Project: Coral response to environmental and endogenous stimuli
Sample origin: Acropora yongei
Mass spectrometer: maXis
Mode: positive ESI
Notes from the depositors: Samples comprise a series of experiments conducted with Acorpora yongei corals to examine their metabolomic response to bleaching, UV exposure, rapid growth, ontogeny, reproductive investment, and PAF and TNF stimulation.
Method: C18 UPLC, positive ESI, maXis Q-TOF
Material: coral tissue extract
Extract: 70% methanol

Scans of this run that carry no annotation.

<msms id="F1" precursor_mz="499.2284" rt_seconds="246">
<mz>84.913 120.080 121.080 133.085 188.069 189.077 205.090 245.144 253.145 267.147 268.154 269.129 272.122 326.086</mz>
<intensity>14.3 100.0 15.8 14.5 23.8 19.0 14.0 13.4 13.4 27.6 14.0 14.0 14.3 14.5</intensity>
</msms>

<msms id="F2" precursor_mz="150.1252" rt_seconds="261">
<mz>91.050 105.078 107.077 108.074 109.089 117.066 120.081 121.084 132.084 133.090 134.097 135.104 136.107 150.128</mz>
<intensity>8.6 5.8 5.7 7.2 4.4 4.2 23.6 5.3 4.8 4.3 63.4 100.0 29.3 9.7</intensity>
</msms>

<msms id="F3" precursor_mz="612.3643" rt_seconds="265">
<mz>104.108 133.085 141.145 173.130 184.081 255.137 273.111 319.916 362.884 439.206 476.302 575.324 594.377 612.371</mz>
<intensity>31.2 13.6 15.4 17.8 13.4 14.2 13.1 14.0 24.6 14.0 15.7 13.4 27.3 100.0</intensity>
</msms>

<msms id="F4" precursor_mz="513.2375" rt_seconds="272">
<mz>107.970 120.083 135.085 159.092 202.086 202.115 203.089 219.111 241.122 253.110 267.147 336.924 366.175 367.193</mz>
<intensity>20.7 77.3 19.4 29.8 100.0 25.6 30.7 48.5 19.7 21.0 51.5 19.7 30.1 20.7</intensity>
</msms>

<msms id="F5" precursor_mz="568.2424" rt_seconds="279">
<mz>109.069 132.104 137.060 173.020 231.161 232.177 249.182 263.123 277.178 278.181 351.214 352.216 383.239 384.243</mz>
<intensity>9.2 10.5 10.1 13.1 12.8 10.8 16.5 9.0 100.0 16.4 68.6 15.7 24.9 14.8</intensity>
</msms>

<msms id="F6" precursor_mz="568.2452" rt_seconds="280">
<mz>137.059 149.125 173.015 177.088 225.076 249.191 260.162 277.181 278.187 305.137 351.213 443.069 510.276 526.260</mz>
<intensity>31.6 27.0 25.7 26.2 28.7 27.4 24.9 100.0 47.7 33.3 62.5 31.6 38.4 24.5</intensity>
</msms>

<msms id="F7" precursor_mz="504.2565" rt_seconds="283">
<mz>124.089 144.003 179.040 213.167 263.123 298.145 341.178 390.323 476.246 486.259 487.256 488.292 502.462 504.262</mz>
<intensity>9.8 7.7 7.7 11.0 7.4 8.0 8.1 9.2 8.0 12.2 8.1 12.2 12.7 100.0</intensity>
</msms>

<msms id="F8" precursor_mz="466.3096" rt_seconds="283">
<mz>158.081 199.147 209.132 213.163 227.142 227.180 229.157 295.242 319.239 320.247 337.253 338.257 412.283 413.287</mz>
<intensity>30.6 17.8 25.9 23.4 33.9 21.9 20.7 16.3 49.5 27.5 89.8 33.5 100.0 25.9</intensity>
</msms>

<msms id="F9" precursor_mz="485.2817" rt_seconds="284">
<mz>132.991 234.104 337.241 338.244 355.275 380.832 387.205 412.284 413.274 448.321 449.303 449.354 452.227 466.335</mz>
<intensity>34.0 44.4 77.1 39.9 35.9 34.0 34.0 100.0 38.6 36.6 35.9 35.3 38.6 34.6</intensity>
</msms>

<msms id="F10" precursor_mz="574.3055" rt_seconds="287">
<mz>184.073 185.078 185.114 186.083 216.925 234.116 269.149 311.184 347.174 353.124 414.822 432.000 466.855 467.793</mz>
<intensity>100.0 16.4 15.8 16.1 16.4 21.1 17.9 15.5 15.5 16.7 15.5 16.1 17.0 16.7</intensity>
</msms>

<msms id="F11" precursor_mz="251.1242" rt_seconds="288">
<mz>105.035 116.935 121.027 122.033 149.060 152.951 169.095 176.982 177.091 195.062 196.926 205.121 206.908 235.033</mz>
<intensity>11.3 17.2 75.5 15.5 100.0 16.6 16.3 18.6 13.0 11.8 15.8 14.6 10.4 14.1</intensity>
</msms>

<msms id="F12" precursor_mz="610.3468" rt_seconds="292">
<mz>104.107 129.102 147.069 165.922 214.919 291.040 394.194 417.229 495.055 507.298 524.286 525.289 587.218 610.346</mz>
<intensity>14.3 16.8 16.8 13.8 14.5 13.8 14.3 21.7 15.9 15.6 100.0 20.3 14.0 19.6</intensity>
</msms>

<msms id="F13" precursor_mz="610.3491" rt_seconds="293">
<mz>104.109 105.114 133.092 184.065 330.272 366.884 409.227 427.106 442.290 506.287 524.282 525.295 536.819 582.799</mz>
<intensity>15.1 15.6 14.1 15.1 16.8 15.3 18.0 14.4 15.8 18.9 100.0 41.5 15.1 15.6</intensity>
</msms>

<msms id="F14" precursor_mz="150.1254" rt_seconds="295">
<mz>105.055 105.074 118.061 120.081 121.087 134.096 135.104 136.107 150.126</mz>
<intensity>4.3 4.2 7.6 21.3 6.1 55.8 100.0 13.1 25.3</intensity>
</msms>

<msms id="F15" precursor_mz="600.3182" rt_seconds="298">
<mz>104.103 107.970 164.916 184.072 184.106 199.060 213.117 287.163 301.139 349.194 373.228 443.383 509.273 597.356</mz>
<intensity>9.9 7.2 7.0 100.0 11.1 9.9 10.2 8.1 6.6 7.8 7.0 8.1 8.2 8.7</intensity>
</msms>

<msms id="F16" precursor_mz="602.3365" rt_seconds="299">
<mz>107.967 147.120 155.108 162.053 184.072 184.103 185.079 258.108 279.196 323.160 327.220 335.151 411.820 541.265</mz>
<intensity>16.0 12.0 14.2 12.6 100.0 11.7 11.7 15.1 14.6 11.7 12.0 15.3 12.4 12.6</intensity>
</msms>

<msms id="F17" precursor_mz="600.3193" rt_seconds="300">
<mz>104.104 121.099 126.010 184.073 253.141 276.065 298.939 303.197 336.109 361.249 401.275 424.214 449.894 582.305</mz>
<intensity>10.6 9.6 11.0 100.0 9.6 11.4 11.4 11.4 11.6 11.2 17.3 9.8 11.8 11.2</intensity>
</msms>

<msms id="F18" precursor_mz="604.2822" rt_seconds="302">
<mz>133.101 184.073 185.073 205.126 243.172 255.061 264.160 265.073 272.095 355.188 364.786 373.877 456.936 585.315</mz>
<intensity>13.8 100.0 26.3 12.7 12.7 12.7 12.2 13.8 12.5 14.7 12.9 13.1 16.3 14.5</intensity>
</msms>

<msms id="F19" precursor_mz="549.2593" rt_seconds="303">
<mz>175.042 187.110 203.056 235.088 260.091 266.020 309.870 319.151 405.307 532.242 533.271 535.285 547.244 549.267</mz>
<intensity>21.1 19.1 22.1 19.5 18.8 20.1 17.8 20.5 18.5 19.1 18.8 17.8 20.5 100.0</intensity>
</msms>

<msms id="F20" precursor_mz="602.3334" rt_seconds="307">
<mz>107.056 142.019 147.122 184.073 186.068 225.076 231.129 262.178 262.930 305.193 357.231 400.865 533.211 598.957</mz>
<intensity>9.6 10.1 9.9 100.0 9.6 12.1 11.8 10.8 11.6 10.3 10.9 11.6 9.4 10.6</intensity>
</msms>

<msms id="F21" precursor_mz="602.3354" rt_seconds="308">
<mz>117.064 133.106 161.095 173.135 181.120 184.073 195.098 208.003 264.067 281.171 309.221 343.236 381.069 417.260</mz>
<intensity>17.7 21.4 18.0 20.7 15.2 100.0 20.7 14.9 15.8 15.5 17.7 16.1 17.7 14.6</intensity>
</msms>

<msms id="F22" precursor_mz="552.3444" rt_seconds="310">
<mz>103.056 104.108 120.963 132.105 181.134 184.075 193.091 250.051 323.117 429.155 450.498 534.339 535.346 552.352</mz>
<intensity>17.7 70.3 17.7 46.8 17.7 30.6 21.5 17.9 20.3 18.5 22.4 100.0 65.0 100.0</intensity>
</msms>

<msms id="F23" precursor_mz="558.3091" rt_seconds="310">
<mz>97.063 102.054 104.106 105.110 184.072 185.074 219.123 258.121 358.206 373.223 425.219 466.894 540.302 541.313</mz>
<intensity>13.5 11.8 23.0 15.9 100.0 27.5 14.0 13.1 14.8 14.0 14.0 12.2 16.1 12.4</intensity>
</msms>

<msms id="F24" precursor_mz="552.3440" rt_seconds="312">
<mz>104.107 132.101 176.099 177.094 178.106 184.071 386.473 389.256 473.839 534.344 535.344 550.268 550.344 552.352</mz>
<intensity>58.8 56.1 15.4 14.7 27.6 14.7 14.7 14.7 16.9 58.8 48.3 27.0 56.1 100.0</intensity>
</msms>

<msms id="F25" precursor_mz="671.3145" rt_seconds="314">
<mz>191.116 273.111 350.184 389.232 402.868 449.210 453.201 472.865 477.302 498.458 510.135 512.800 512.849 534.365</mz>
<intensity>85.7 75.0 71.4 83.9 83.9 91.1 89.3 73.2 76.8 96.4 100.0 78.6 69.6 92.9</intensity>
</msms>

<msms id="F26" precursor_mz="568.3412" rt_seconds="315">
<mz>114.957 132.099 186.047 278.083 424.899 441.164 442.241 443.246 444.270 446.107 472.250 507.179 514.861 568.345</mz>
<intensity>7.3 12.2 6.5 6.7 6.8 7.9 100.0 31.2 6.1 6.1 6.1 6.5 6.3 8.7</intensity>
</msms>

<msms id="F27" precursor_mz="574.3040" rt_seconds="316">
<mz>104.111 105.112 146.990 184.072 197.136 263.152 304.922 336.124 348.242 367.172 373.166 379.191 416.977 502.045</mz>
<intensity>19.0 16.4 17.3 100.0 15.2 14.3 14.5 11.9 14.3 11.6 12.4 12.1 15.0 17.1</intensity>
</msms>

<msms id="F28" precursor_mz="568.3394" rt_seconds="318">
<mz>104.106 132.102 197.139 226.952 278.890 281.134 306.155 307.161 321.181 361.212 373.193 395.167 442.245 550.335</mz>
<intensity>28.9 56.2 16.1 17.1 15.6 15.2 100.0 33.6 13.7 46.4 15.9 16.3 18.0 19.4</intensity>
</msms>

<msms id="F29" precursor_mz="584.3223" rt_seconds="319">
<mz>121.099 125.006 171.112 184.073 185.082 207.134 226.955 235.088 255.134 310.167 391.213 443.283 520.862 582.380</mz>
<intensity>13.7 12.3 14.8 100.0 13.7 14.4 11.6 11.8 18.4 12.0 11.2 13.5 11.2 11.8</intensity>
</msms>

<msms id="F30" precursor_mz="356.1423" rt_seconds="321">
<mz>105.072 117.071 156.036 158.997 182.034 194.097 195.022 203.093 228.059 230.053 275.122 293.045 302.128 356.145</mz>
<intensity>16.6 25.3 65.5 19.4 32.4 26.5 17.3 17.0 39.9 18.4 100.0 31.7 18.0 39.5</intensity>
</msms>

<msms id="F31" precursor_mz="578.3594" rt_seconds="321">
<mz>104.108 105.107 107.964 123.021 132.102 161.097 184.071 235.125 307.147 314.967 547.231 560.357 561.364 575.287</mz>
<intensity>67.3 12.1 10.6 15.6 64.8 9.2 15.0 9.8 10.0 12.7 12.1 100.0 43.7 10.2</intensity>
</msms>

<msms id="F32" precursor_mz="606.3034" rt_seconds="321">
<mz>146.980 184.071 185.071 241.144 298.892 364.433 423.249 424.265 499.102 530.664 545.228 547.241 548.252 606.309</mz>
<intensity>30.6 27.6 18.3 18.6 18.9 19.8 95.1 18.3 21.1 19.5 22.0 100.0 32.5 43.7</intensity>
</msms>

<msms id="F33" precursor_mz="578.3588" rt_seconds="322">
<mz>104.108 105.114 132.103 178.108 184.069 293.057 346.186 349.161 356.906 386.214 560.358 561.364 562.357 576.372</mz>
<intensity>64.6 6.4 28.6 16.2 19.4 6.6 10.4 6.5 7.0 13.4 100.0 35.4 12.9 7.5</intensity>
</msms>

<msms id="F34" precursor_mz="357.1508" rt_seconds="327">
<mz>147.031 156.035 194.090 195.103 217.040 219.017 228.056 237.062 275.121 276.129 277.133 293.053 294.055 311.065</mz>
<intensity>30.4 100.0 35.5 36.4 29.7 41.5 62.7 31.2 29.0 60.7 37.0 55.6 46.9 60.0</intensity>
</msms>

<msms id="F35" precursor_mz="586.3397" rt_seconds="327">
<mz>104.107 125.001 175.147 184.073 185.077 215.179 249.149 315.132 351.235 405.301 418.301 566.315 568.337 569.352</mz>
<intensity>9.3 11.1 6.3 100.0 6.3 5.6 5.6 5.5 6.2 11.8 10.0 8.2 6.4 7.0</intensity>
</msms>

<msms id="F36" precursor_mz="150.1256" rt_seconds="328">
<mz>107.074 120.081 134.097 135.103 136.108 150.129</mz>
<intensity>4.2 15.7 62.6 100.0 17.1 16.4</intensity>
</msms>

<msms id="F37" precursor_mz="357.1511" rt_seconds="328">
<mz>127.037 137.019 147.029 156.037 170.077 173.020 192.035 203.015 220.940 228.057 267.138 276.128 293.052 315.165</mz>
<intensity>32.2 26.6 35.2 100.0 26.6 36.8 24.3 26.0 23.0 50.6 26.0 77.3 31.6 30.3</intensity>
</msms>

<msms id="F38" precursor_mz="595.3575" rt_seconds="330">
<mz>104.107 132.101 133.106 176.092 177.093 234.132 293.147 306.153 307.155 346.184 386.215 387.225 388.228 468.258</mz>
<intensity>23.5 100.0 16.7 20.7 9.7 19.4 25.3 66.2 28.1 53.2 10.1 13.2 12.8 31.9</intensity>
</msms>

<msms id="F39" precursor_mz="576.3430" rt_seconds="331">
<mz>104.107 105.108 107.966 132.101 418.291 424.288 452.265 452.275 454.265 463.902 464.866 531.241 560.350 562.365</mz>
<intensity>100.0 10.9 10.2 80.8 12.5 12.8 9.8 14.0 9.2 10.6 10.0 9.6 10.0 10.0</intensity>
</msms>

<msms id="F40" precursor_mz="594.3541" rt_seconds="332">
<mz>104.108 132.102 293.146 306.153 307.160 346.182 347.189 387.224 416.234 450.096 468.257 469.256 484.735 576.338</mz>
<intensity>21.1 78.3 20.8 38.5 23.8 19.8 12.1 26.5 10.5 11.4 100.0 32.0 10.5 17.1</intensity>
</msms>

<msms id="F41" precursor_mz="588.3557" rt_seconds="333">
<mz>175.150 184.073 185.074 186.008 199.153 275.202 314.049 331.267 332.272 405.298 406.303 431.161 485.263 489.549</mz>
<intensity>25.2 100.0 25.4 13.0 12.4 12.2 13.7 19.4 13.7 40.2 23.5 12.2 15.0 13.0</intensity>
</msms>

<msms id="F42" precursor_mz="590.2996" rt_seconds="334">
<mz>119.088 125.000 158.960 173.020 184.074 185.074 215.179 295.235 387.285 405.302 406.301 468.259 485.259 503.281</mz>
<intensity>29.5 31.2 28.1 31.6 72.6 39.6 31.2 41.7 100.0 72.2 29.9 37.8 50.0 42.4</intensity>
</msms>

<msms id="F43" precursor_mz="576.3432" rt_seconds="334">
<mz>90.977 104.107 132.101 141.022 152.078 173.135 211.083 217.183 219.135 234.133 388.098 388.287 509.268 560.363</mz>
<intensity>42.8 100.0 67.5 42.2 40.9 42.2 37.9 47.0 43.4 40.3 38.5 55.4 86.8 50.6</intensity>
</msms>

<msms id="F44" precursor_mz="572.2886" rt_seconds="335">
<mz>104.111 119.084 122.109 130.079 133.099 157.099 163.145 169.103 215.182 243.176 289.190 295.245 387.289 389.236</mz>
<intensity>23.8 18.7 19.3 18.1 19.0 20.5 19.6 18.4 19.9 19.9 18.4 26.5 100.0 18.4</intensity>
</msms>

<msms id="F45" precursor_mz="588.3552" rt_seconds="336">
<mz>104.105 107.083 123.076 184.073 185.073 199.088 203.178 220.097 321.199 331.251 387.292 390.840 405.296 570.371</mz>
<intensity>25.2 14.1 15.5 100.0 26.3 14.4 16.5 13.6 13.4 13.6 24.2 19.5 33.2 13.4</intensity>
</msms>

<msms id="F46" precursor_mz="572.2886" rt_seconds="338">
<mz>105.070 117.070 131.085 147.115 169.098 173.023 173.142 211.149 215.178 285.217 313.252 387.290 388.290 400.275</mz>
<intensity>20.7 16.2 17.0 33.0 16.5 27.4 19.0 27.4 17.6 22.9 29.9 100.0 28.5 17.3</intensity>
</msms>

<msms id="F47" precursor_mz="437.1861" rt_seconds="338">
<mz>98.972 158.965 177.091 237.150 239.060 240.045 245.079 247.127 303.119 304.130 318.171 321.246 352.086 420.170</mz>
<intensity>48.5 61.4 56.5 63.4 55.5 48.5 58.4 57.4 100.0 54.5 50.5 49.5 56.5 57.4</intensity>
</msms>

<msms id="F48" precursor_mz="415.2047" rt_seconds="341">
<mz>107.085 117.066 119.084 120.089 135.081 136.082 140.144 158.997 165.021 184.074 196.126 234.905 293.180 374.174</mz>
<intensity>7.0 5.5 100.0 11.7 15.1 7.9 6.6 6.0 6.9 7.6 7.7 5.8 6.8 5.8</intensity>
</msms>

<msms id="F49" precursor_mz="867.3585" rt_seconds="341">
<mz>107.968 130.065 183.110 355.207 437.188 453.167 453.239 454.169 455.163 455.262 457.195 457.250 533.258 751.756</mz>
<intensity>8.6 8.2 6.9 6.4 7.3 100.0 7.6 31.6 11.7 6.9 8.0 10.9 14.3 6.6</intensity>
</msms>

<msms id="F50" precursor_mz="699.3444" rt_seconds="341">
<mz>121.101 190.127 201.087 211.054 213.158 226.949 227.957 263.107 288.922 432.654 437.195 507.433 536.787 584.858</mz>
<intensity>41.7 52.8 66.6 43.5 43.5 44.4 44.4 51.8 48.1 48.1 100.0 52.8 56.5 44.4</intensity>
</msms>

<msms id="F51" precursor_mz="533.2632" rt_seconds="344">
<mz>95.009 203.059 210.167 224.103 228.047 249.891 259.079 260.094 281.028 286.243 330.055 371.223 415.232 513.133</mz>
<intensity>52.5 99.0 51.5 49.5 70.7 52.5 100.0 60.6 54.5 60.6 62.6 61.6 49.5 69.7</intensity>
</msms>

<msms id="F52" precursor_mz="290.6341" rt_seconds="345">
<mz>97.973 104.108 112.992 125.000 136.932 162.945 180.956 181.026 184.073 198.965 210.970 223.071 240.039 240.099</mz>
<intensity>27.7 44.6 35.6 50.8 26.7 30.7 42.9 44.6 100.0 62.1 29.1 55.1 29.7 60.4</intensity>
</msms>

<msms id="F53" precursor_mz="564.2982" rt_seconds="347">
<mz>134.100 146.981 159.131 175.029 185.076 204.038 240.098 260.082 277.118 359.253 381.244 399.185 505.229 506.230</mz>
<intensity>21.1 100.0 20.1 20.8 25.6 27.7 21.1 22.1 23.2 24.6 40.1 20.8 47.4 32.5</intensity>
</msms>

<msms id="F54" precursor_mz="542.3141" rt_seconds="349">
<mz>104.107 124.999 128.951 129.071 183.111 184.073 185.074 237.045 296.091 304.158 426.262 451.484 460.505 542.314</mz>
<intensity>23.2 8.4 5.8 6.2 4.6 100.0 13.0 5.0 4.6 4.6 4.8 5.2 4.6 9.0</intensity>
</msms>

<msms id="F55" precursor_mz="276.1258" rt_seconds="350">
<mz>107.025 110.976 118.013 120.087 131.001 147.030 149.013 156.036 158.995 172.908 189.006 193.972 203.022 233.031</mz>
<intensity>20.6 22.4 23.0 28.8 100.0 33.7 38.7 51.8 27.0 22.1 19.5 18.6 21.5 18.9</intensity>
</msms>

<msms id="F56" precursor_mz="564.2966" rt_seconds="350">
<mz>104.108 109.100 161.135 183.119 203.107 204.050 205.060 282.060 351.164 381.237 382.253 413.146 505.236 506.235</mz>
<intensity>20.6 11.7 12.3 12.3 20.8 13.1 14.0 13.5 12.7 25.6 18.3 12.5 100.0 36.7</intensity>
</msms>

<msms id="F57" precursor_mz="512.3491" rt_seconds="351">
<mz>104.107 121.097 132.102 158.966 179.112 185.136 193.080 215.024 223.116 252.145 304.849 396.149 509.097 512.356</mz>
<intensity>93.0 22.2 57.8 21.5 20.4 24.1 20.7 21.1 21.9 30.4 23.3 20.7 24.8 100.0</intensity>
</msms>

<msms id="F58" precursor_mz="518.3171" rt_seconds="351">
<mz>104.108 105.113 153.096 159.113 161.965 178.027 184.072 188.979 218.161 223.092 234.085 282.019 336.259 424.476</mz>
<intensity>24.5 22.0 13.3 13.1 11.8 13.1 100.0 14.6 11.4 13.3 17.1 15.4 12.0 16.3</intensity>
</msms>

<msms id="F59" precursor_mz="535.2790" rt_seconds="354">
<mz>104.109 125.080 132.100 193.080 233.073 234.143 328.899 341.954 347.137 349.190 365.152 407.241 477.254 533.262</mz>
<intensity>100.0 24.3 38.9 23.4 27.2 31.8 22.6 21.8 25.1 21.3 21.8 28.0 24.3 26.4</intensity>
</msms>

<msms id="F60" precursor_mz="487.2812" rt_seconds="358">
<mz>104.109 132.986 163.142 179.107 185.033 196.996 200.951 202.065 203.050 271.725 276.870 295.882 461.898 487.287</mz>
<intensity>9.7 9.5 9.5 8.8 10.0 10.9 10.7 9.2 10.0 11.4 9.2 11.1 9.0 100.0</intensity>
</msms>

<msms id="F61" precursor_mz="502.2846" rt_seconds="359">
<mz>91.057 119.084 135.120 137.133 151.142 157.097 171.113 175.152 195.007 244.204 361.271 362.280 392.036 443.268</mz>
<intensity>18.5 36.7 16.7 19.5 16.9 30.5 17.9 15.9 16.9 15.9 100.0 24.4 17.7 22.3</intensity>
</msms>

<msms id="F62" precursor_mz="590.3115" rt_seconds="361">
<mz>146.982 164.991 289.217 331.261 385.276 386.272 405.299 406.307 407.256 408.259 531.248 532.251 533.253 590.319</mz>
<intensity>100.0 10.8 7.8 9.2 45.9 10.0 34.6 7.8 59.7 16.9 93.8 22.6 10.4 19.5</intensity>
</msms>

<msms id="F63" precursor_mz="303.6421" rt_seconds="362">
<mz>103.975 104.109 104.998 112.991 125.000 136.930 154.940 166.066 180.954 181.024 184.073 212.236 240.100 241.109</mz>
<intensity>21.1 23.7 24.0 32.0 34.0 21.4 20.5 30.1 24.0 28.8 81.7 100.0 42.5 22.4</intensity>
</msms>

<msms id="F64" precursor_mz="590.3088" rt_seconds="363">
<mz>121.103 146.982 159.116 184.075 331.272 349.279 385.275 405.301 406.308 407.254 408.259 487.220 531.250 532.250</mz>
<intensity>10.9 87.6 13.2 42.7 12.0 10.7 55.6 44.8 33.0 36.8 18.4 11.2 100.0 19.0</intensity>
</msms>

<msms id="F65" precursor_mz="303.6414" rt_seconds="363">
<mz>118.919 127.055 133.096 146.103 158.045 184.073 209.957 211.054 212.235 213.248 227.065 240.101 244.920 273.118</mz>
<intensity>22.7 28.9 26.1 21.9 25.0 64.2 23.5 26.9 36.9 36.5 23.1 100.0 28.9 27.7</intensity>
</msms>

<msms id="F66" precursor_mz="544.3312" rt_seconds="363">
<mz>78.085 104.108 149.099 177.086 184.072 185.087 195.071 249.149 359.289 404.485 459.301 483.247 484.252 498.476</mz>
<intensity>15.9 19.4 18.2 17.2 100.0 18.5 17.5 15.9 21.7 22.3 16.6 58.9 28.7 20.7</intensity>
</msms>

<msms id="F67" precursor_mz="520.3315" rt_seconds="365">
<mz>95.009 97.029 105.115 130.047 184.074 209.041 304.946 311.259 338.273 340.925 345.278 383.193 385.038 395.484</mz>
<intensity>9.7 9.4 12.8 8.0 100.0 8.3 7.8 9.3 8.6 9.1 8.0 8.3 7.7 10.2</intensity>
</msms>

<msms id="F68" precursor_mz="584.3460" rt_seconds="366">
<mz>104.105 107.963 184.090 195.137 262.127 350.892 362.661 385.956 425.255 437.024 481.239 505.140 525.280 526.285</mz>
<intensity>12.8 9.9 10.5 10.9 10.9 12.8 13.2 11.0 10.5 10.9 10.7 11.2 100.0 28.9</intensity>
</msms>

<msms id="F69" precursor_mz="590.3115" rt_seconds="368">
<mz>110.022 146.981 148.080 184.072 240.097 303.280 331.266 387.286 388.292 396.192 407.252 409.268 531.250 533.263</mz>
<intensity>11.0 95.6 9.9 14.7 14.7 12.1 17.7 28.2 18.2 11.8 13.9 30.8 25.2 100.0</intensity>
</msms>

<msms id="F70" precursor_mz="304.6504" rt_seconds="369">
<mz>112.992 125.000 136.935 162.945 166.065 180.954 181.025 184.073 192.957 198.969 222.020 239.090 240.099 269.101</mz>
<intensity>16.6 40.1 25.0 32.2 16.5 34.0 23.6 100.0 20.2 12.9 13.8 18.2 84.1 12.2</intensity>
</msms>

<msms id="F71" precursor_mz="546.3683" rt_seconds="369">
<mz>100.109 109.064 151.147 157.101 182.995 183.916 184.074 263.071 283.867 294.223 335.110 363.285 441.319 448.181</mz>
<intensity>19.8 21.7 25.5 19.8 20.2 20.6 100.0 25.8 22.8 22.1 19.8 24.0 21.0 20.2</intensity>
</msms>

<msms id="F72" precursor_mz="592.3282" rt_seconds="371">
<mz>146.982 163.081 265.080 289.150 293.203 325.281 363.191 387.287 388.287 390.992 409.269 507.248 533.262 534.273</mz>
<intensity>100.0 14.1 15.0 20.5 14.1 13.6 17.2 26.2 35.3 15.5 30.3 14.6 66.6 30.8</intensity>
</msms>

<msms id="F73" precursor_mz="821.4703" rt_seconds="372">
<mz>135.007 234.094 289.153 290.155 307.160 342.053 344.073 381.193 405.267 414.141 549.304 555.281 686.263 818.255</mz>
<intensity>15.3 14.7 100.0 15.0 16.0 16.7 14.3 16.7 20.0 19.3 17.3 16.3 15.3 14.7</intensity>
</msms>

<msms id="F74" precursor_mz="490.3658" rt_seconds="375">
<mz>104.107 107.972 120.965 124.120 132.100 133.108 178.106 185.011 268.914 308.889 311.251 313.277 328.902 433.288</mz>
<intensity>100.0 27.6 21.3 24.4 26.7 32.4 23.6 21.8 24.9 22.2 23.6 27.1 26.2 24.9</intensity>
</msms>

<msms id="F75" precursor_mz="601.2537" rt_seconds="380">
<mz>135.118 145.102 221.152 246.064 270.985 337.218 343.026 346.214 363.190 366.076 371.240 393.243 454.286 601.262</mz>
<intensity>4.2 4.5 4.1 4.6 10.5 8.4 4.9 4.2 6.2 4.9 4.7 5.2 4.9 100.0</intensity>
</msms>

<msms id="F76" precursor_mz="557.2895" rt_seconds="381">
<mz>104.109 109.032 109.101 123.115 139.153 141.164 239.235 240.232 275.279 293.221 313.274 314.276 331.277 422.122</mz>
<intensity>25.3 18.7 17.7 27.1 17.7 16.5 100.0 22.5 17.0 16.7 82.5 59.5 21.0 17.0</intensity>
</msms>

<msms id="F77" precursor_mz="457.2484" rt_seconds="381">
<mz>120.967 136.932 145.996 176.990 192.959 195.001 266.283 284.295 308.944 399.224 415.194 417.237 433.208 451.213</mz>
<intensity>19.8 15.4 17.8 78.9 10.8 9.3 20.1 11.8 14.1 10.2 10.6 100.0 19.5 20.8</intensity>
</msms>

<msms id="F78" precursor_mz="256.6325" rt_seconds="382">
<mz>101.017 118.922 121.097 128.006 136.932 148.046 154.942 158.105 162.951 172.950 174.945 210.973 228.983 239.179</mz>
<intensity>30.4 57.0 24.9 27.4 91.2 27.4 100.0 26.6 65.0 57.8 43.9 41.4 41.8 24.9</intensity>
</msms>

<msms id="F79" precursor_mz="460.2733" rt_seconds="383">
<mz>120.966 145.995 176.992 177.994 195.002 220.034 266.284 319.267 337.268 399.224 400.215 417.237 418.237 433.201</mz>
<intensity>7.8 8.8 77.0 5.3 13.9 5.4 9.6 4.4 14.9 4.6 4.2 100.0 24.4 5.6</intensity>
</msms>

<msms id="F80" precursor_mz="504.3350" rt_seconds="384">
<mz>93.075 104.107 105.112 106.065 146.982 194.998 205.043 262.020 328.102 377.082 443.345 445.267 446.273 447.276</mz>
<intensity>6.3 40.4 11.4 10.9 12.7 9.1 5.6 10.1 6.0 8.6 6.0 100.0 34.9 7.2</intensity>
</msms>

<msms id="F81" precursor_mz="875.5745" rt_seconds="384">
<mz>266.278 339.174 390.310 420.284 437.307 438.298 439.299 440.311 481.306 504.337 509.209 545.347 634.258 789.228</mz>
<intensity>11.1 11.3 13.0 12.6 11.5 100.0 19.5 19.5 13.0 10.5 14.3 11.7 10.9 10.5</intensity>
</msms>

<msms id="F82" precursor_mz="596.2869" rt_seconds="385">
<mz>120.967 146.981 148.982 195.001 207.998 226.951 389.303 391.308 411.286 510.271 515.773 535.284 536.275 594.360</mz>
<intensity>20.8 22.3 9.1 9.8 100.0 8.3 44.9 14.7 24.8 13.9 8.4 22.6 12.3 8.4</intensity>
</msms>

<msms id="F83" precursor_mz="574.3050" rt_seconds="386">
<mz>109.102 121.103 125.000 145.101 147.117 184.073 185.076 189.161 199.152 261.045 292.124 389.305 390.305 391.315</mz>
<intensity>6.5 7.3 4.4 5.0 4.0 100.0 4.2 6.9 4.3 4.1 4.8 64.7 33.7 5.9</intensity>
</msms>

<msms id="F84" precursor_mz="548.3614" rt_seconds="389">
<mz>184.072 211.036 231.135 269.080 281.104 288.925 339.199 362.695 379.039 387.141 415.235 459.319 485.269 525.235</mz>
<intensity>100.0 14.0 14.8 16.8 14.5 15.3 14.3 14.3 14.5 13.5 17.9 14.0 14.0 18.1</intensity>
</msms>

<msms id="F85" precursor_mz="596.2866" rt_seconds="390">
<mz>105.114 120.961 120.981 195.006 205.191 207.999 429.303 491.236 491.264 509.265 510.266 535.273 583.828 596.290</mz>
<intensity>17.1 16.5 16.0 23.0 15.2 60.2 26.4 18.6 25.6 100.0 28.2 26.4 20.2 23.5</intensity>
</msms>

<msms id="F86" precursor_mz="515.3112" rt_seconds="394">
<mz>104.992 127.030 158.965 184.076 217.157 243.943 255.067 333.026 364.152 379.195 388.082 411.230 459.241 515.317</mz>
<intensity>9.3 8.6 6.3 15.9 7.5 8.1 6.4 7.7 6.7 7.3 7.0 6.4 6.6 100.0</intensity>
</msms>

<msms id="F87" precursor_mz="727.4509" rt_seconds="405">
<mz>226.946 237.064 288.923 357.175 373.231 382.247 425.338 456.856 476.359 482.154 491.877 503.237 511.170 692.404</mz>
<intensity>91.7 100.0 85.0 91.7 83.3 85.0 93.3 95.0 76.7 78.3 81.6 81.6 83.3 76.7</intensity>
</msms>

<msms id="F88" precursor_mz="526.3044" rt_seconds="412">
<mz>104.108 105.114 106.052 109.104 124.997 155.010 173.023 184.072 220.102 341.305 342.309 343.307 354.303 507.365</mz>
<intensity>32.7 8.6 9.0 8.1 8.2 23.9 13.1 84.2 8.5 100.0 19.4 13.1 12.6 9.6</intensity>
</msms>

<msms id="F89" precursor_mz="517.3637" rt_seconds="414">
<mz>104.109 107.966 132.102 138.093 296.148 329.133 363.135 396.874 398.144 442.474 459.288 499.327 515.331 517.371</mz>
<intensity>33.3 5.9 9.8 5.8 6.4 6.8 5.9 7.0 5.9 8.3 7.1 6.0 7.0 100.0</intensity>
</msms>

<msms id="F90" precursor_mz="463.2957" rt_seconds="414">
<mz>155.013 186.083 194.049 210.103 251.119 253.132 285.916 294.313 294.353 295.324 312.330 392.294 460.782 463.301</mz>
<intensity>11.9 7.9 8.6 9.5 8.1 9.2 8.9 100.0 11.3 13.1 15.4 16.3 8.1 67.8</intensity>
</msms>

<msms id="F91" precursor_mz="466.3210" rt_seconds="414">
<mz>155.012 294.315 295.318 312.326 313.326 392.295 448.318</mz>
<intensity>9.5 100.0 28.7 26.2 5.3 7.8 6.8</intensity>
</msms>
